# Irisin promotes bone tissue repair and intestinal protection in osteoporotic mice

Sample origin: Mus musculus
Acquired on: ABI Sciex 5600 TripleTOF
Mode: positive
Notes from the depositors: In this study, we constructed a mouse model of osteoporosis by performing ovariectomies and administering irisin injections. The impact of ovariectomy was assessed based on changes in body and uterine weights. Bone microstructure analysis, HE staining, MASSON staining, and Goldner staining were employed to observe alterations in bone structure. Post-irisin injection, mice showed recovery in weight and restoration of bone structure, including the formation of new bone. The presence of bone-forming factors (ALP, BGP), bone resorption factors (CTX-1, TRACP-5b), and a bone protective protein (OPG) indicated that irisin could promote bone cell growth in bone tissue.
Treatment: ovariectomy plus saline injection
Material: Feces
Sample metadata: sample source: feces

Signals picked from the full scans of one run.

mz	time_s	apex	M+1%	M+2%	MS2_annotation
398.241	328	1.3e7	20	-
393.286	329	4.8e7	21	-
357.279	330	3.8e8	25	4
375.290	330	1.2e8	25	3
415.321	330	2.8e7	27	-	C27H43O3+
475.364	330	1.9e7	30	3
339.268	330	1.5e7	23	-
302.305	332	1.1e8	21	4
391.284	334	6.3e8	28	-
413.266	334	1.9e7	25	4
524.371	334	1.7e7	-	-	LPC 18:0, C26H54NO7P [M+H]+
309.258	334	1.3e7	21	-
415.212	337	3.3e7	26	4
432.238	337	1.1e7	26	-
398.327	339	1.7e7	28	4	CAR 16:1, C23H43NO4 [M+H]+
426.262	339	1.2e7	20	-
389.269	340	4.4e7	26	-	C24H37O4+
371.258	341	2.2e7	28	-
330.337	345	3.0e8	22	2	C20H44NO2+
110.020	346	1.4e7	-	-
90.526	347	1.0e7	-	-
98.512	347	9.9e6	-	-
286.311	349	2.6e7	18	2
448.342	350	9.6e6	29	-	CAR 20:4, C27H45NO4 [M+H]+
424.342	350	2.3e7	28	4	C25H46NO4+
102.034	351	1.6e7	-	-
242.284	353	4.8e7	18	1	C16H36N+
128.143	353	1.6e7	-	-	C8H18N+
471.311	356	1.1e7	30	-
356.353	357	9.7e7	24	3	C22H46NO2+
440.277	357	7.8e7	21	4
328.321	361	4.5e7	19	2	C20H42NO2+
87.288	362	1.8e7	-	-
87.399	362	1.0e7	-	-
118.086	363	1.4e7	-	-
105.070	364	1.1e7	-	-
357.279	365	1.6e9	26	4
339.268	365	8.7e7	25	4
807.574	365	1.5e7	54	17
91.055	365	1.5e7	7	-
415.281	365	1.4e7	27	-
215.179	365	1.3e7	17	-	C16H23+
118.065	365	1.0e7	9	-
321.257	365	1.0e7	27	-
195.138	365	9.9e6	13	-	C12H19O2+
767.581	365	9.8e6	46	14
119.086	365	9.3e6	9	-
785.591	365	5.3e8	56	17
375.289	365	8.6e7	27	4
87.288	365	3.4e7	-	-
87.399	365	1.8e7	-	-
243.211	365	1.1e7	19	-	C18H27+
105.070	366	1.1e7	9	-
400.342	367	6.0e7	26	3	CAR 16:0, C23H46NO4 [M]+
783.577	367	2.5e7	53	-
373.273	368	6.3e7	25	-
408.311	368	2.0e7	25	-
494.324	372	1.7e7	28	5
415.321	375	1.1e7	27	-	C27H43O3+
257.154	376	9.2e6	-	-
426.358	377	3.7e7	27	4	C25H48NO4+
457.331	377	3.6e7	29	5
417.296	377	1.1e7	19	-
100.112	381	5.1e7	-	-	C6H14N+
304.300	381	3.7e7	21	2	C21H38N [M]+
100.112	383	5.8e7	-	-	C6H14N+
128.143	383	1.9e7	-	-	C8H18N+
102.034	383	1.6e7	-	-
358.368	390	8.6e7	23	3	C22H48NO2+
520.340	396	1.1e7	31	5	LPC 18:2, C26H50NO7P [M+H]+
454.293	398	6.1e7	23	4	LPE 16:0, C21H44NO7P [M+H]+
270.316	399	9.1e7	18	2	C18H40N+
431.312	402	1.0e7	26	3	C22H43N2O6+
102.034	404	1.8e7	-	-
142.159	405	1.7e7	-	-	C9H20N+
110.020	405	1.4e7	-	-
90.526	405	1.1e7	-	-
457.331	408	2.4e7	33	4
281.248	409	2.6e7	18	2	C18H33O2+
428.374	412	1.9e7	27	4
98.512	414	1.0e7	-	-
708.490	414	1.5e7	34	9
480.309	416	1.9e7	25	3	LPE 18:1, C23H46NO7P [M+H]+
455.316	416	1.0e7	28	-
664.463	417	2.3e7	37	9	C34H66NO11+
620.437	417	3.1e7	38	8
576.411	419	3.9e7	33	7
438.298	419	3.0e7	23	2
559.384	419	9.4e6	31	6
581.366	419	9.2e6	31	7
537.340	420	1.2e7	32	5
515.358	420	1.0e7	30	-
532.384	421	4.3e7	31	6
488.358	422	3.3e7	31	5
493.313	422	1.3e7	29	-
449.287	422	1.1e7	27	4
471.332	422	1.0e7	30	5
444.332	423	2.2e7	27	5
400.306	423	9.4e6	22	-	C22H42NO5+
100.112	426	6.5e7	-	-	C6H14N+
